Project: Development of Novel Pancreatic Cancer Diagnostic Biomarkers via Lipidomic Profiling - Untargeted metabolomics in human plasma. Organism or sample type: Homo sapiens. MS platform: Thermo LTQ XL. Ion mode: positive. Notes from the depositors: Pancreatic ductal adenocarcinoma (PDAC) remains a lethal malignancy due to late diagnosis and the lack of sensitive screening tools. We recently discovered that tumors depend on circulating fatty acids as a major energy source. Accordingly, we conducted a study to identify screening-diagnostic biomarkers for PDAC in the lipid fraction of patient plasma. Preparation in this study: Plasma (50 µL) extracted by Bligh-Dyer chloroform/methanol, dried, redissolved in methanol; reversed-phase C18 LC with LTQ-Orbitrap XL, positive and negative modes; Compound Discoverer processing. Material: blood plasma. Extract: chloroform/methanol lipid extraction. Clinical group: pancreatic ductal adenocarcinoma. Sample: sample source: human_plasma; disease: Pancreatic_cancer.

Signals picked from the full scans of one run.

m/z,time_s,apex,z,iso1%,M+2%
301.215,210,1.2e6,-,-,-
494.322,216,9.3e5,-,-,-
260.193,220,6.2e5,-,-,-
228.232,220,8.0e5,-,-,-
568.338,223,1.1e6,-,-,-
544.338,224,2.6e6,-,-,-
316.320,226,3.8e6,-,-,-
520.338,226,9.5e6,1,25,-
303.231,228,6.0e6,1,20,-
325.213,228,1.4e6,-,-,-
320.257,228,1.3e6,-,-,-
344.257,232,5.2e6,1,20,-
327.231,232,3.7e6,-,-,-
349.213,232,1.5e6,-,-,-
288.268,233,1.5e6,-,-,-
214.252,233,9.8e5,-,-,-
287.221,235,8.1e5,-,-,-
518.320,236,1.2e6,-,-,-
496.339,240,2.7e7,1,26,-
280.247,242,2.3e6,-,-,-
230.247,242,5.0e6,-,-,-
280.161,242,1.9e6,-,-,-
522.353,244,8.6e6,1,26,-
372.310,246,1.3e6,-,-,-
316.320,248,3.6e6,-,-,-
318.314,248,1.6e6,-,-,-
480.343,249,1.8e6,-,-,-
256.262,250,1.5e7,1,17,-
343.319,250,5.0e6,-,-,-
301.140,250,4.1e6,-,-,-
365.301,250,1.5e6,-,-,-
325.309,253,7.2e6,1,21,-
279.158,253,1.8e7,1,17,-
199.168,253,1.1e6,-,-,-
482.359,254,2.5e6,-,-,-
282.278,255,2.7e7,1,20,-
304.260,255,1.9e6,-,-,-
228.232,257,1.5e7,1,15,-
205.085,257,3.4e6,-,-,-
270.278,257,2.8e6,-,-,-
